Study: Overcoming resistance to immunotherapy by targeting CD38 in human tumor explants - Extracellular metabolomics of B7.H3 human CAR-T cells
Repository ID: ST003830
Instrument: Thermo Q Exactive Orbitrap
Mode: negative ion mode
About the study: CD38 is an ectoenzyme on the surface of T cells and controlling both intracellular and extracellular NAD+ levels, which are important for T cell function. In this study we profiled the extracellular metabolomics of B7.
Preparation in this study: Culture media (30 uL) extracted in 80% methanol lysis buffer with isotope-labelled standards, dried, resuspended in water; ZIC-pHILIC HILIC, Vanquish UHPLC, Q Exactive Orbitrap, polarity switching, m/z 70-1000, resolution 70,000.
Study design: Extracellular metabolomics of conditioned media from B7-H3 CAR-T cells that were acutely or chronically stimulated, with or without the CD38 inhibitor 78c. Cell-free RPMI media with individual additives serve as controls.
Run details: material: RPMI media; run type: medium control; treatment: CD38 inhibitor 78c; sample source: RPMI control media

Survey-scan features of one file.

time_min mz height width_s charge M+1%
10.59 249.026 3.0e5 9 - -
10.59 208.046 2.6e5 16 - -
10.59 503.017 2.6e5 6 - -
10.61 358.975 1.7e6 6 - -
10.61 74.007 6.0e5 7 - -
10.61 341.072 4.0e5 20 - -
10.61 223.024 3.0e5 7 - -
10.63 406.031 1.8e6 6 - -
10.63 424.041 9.2e5 7 - -
10.63 330.952 7.4e5 6 - -
10.63 456.952 5.4e5 5 - -
10.63 242.030 4.9e5 8 - -
10.63 175.984 4.4e5 21 - -
10.63 366.973 4.1e5 5 - -
10.63 397.043 3.6e5 6 - -
10.63 399.041 3.4e5 13 - -
10.63 285.024 3.1e5 14 - -
10.63 310.978 2.6e5 9 - -
10.65 379.032 7.6e5 7 - -
10.65 434.970 4.1e5 8 - -
10.65 423.022 4.0e5 7 - -
10.65 116.983 2.7e5 36 - -
10.65 248.978 2.4e5 5 - -
10.67 296.982 1.9e6 8 - -
10.67 394.959 1.4e6 6 - -
10.67 118.951 7.6e5 25 - -
10.67 314.993 6.3e5 8 - -
10.67 96.964 6.2e5 10 - -
10.67 245.971 6.0e5 7 - -
10.67 136.949 6.0e5 28 - -
10.67 312.977 5.6e5 5 - -
10.67 304.991 4.1e5 8 - -
10.67 374.960 3.2e5 8 - -
10.67 200.943 3.2e5 31 - -
10.67 345.007 2.5e5 5 - -
10.67 728.902 2.4e5 6 - -
10.69 96.965 7.8e5 12 - -
10.69 245.006 6.3e5 9 - -
10.69 295.986 5.1e5 7 - -
10.69 122.966 4.0e5 15 - -
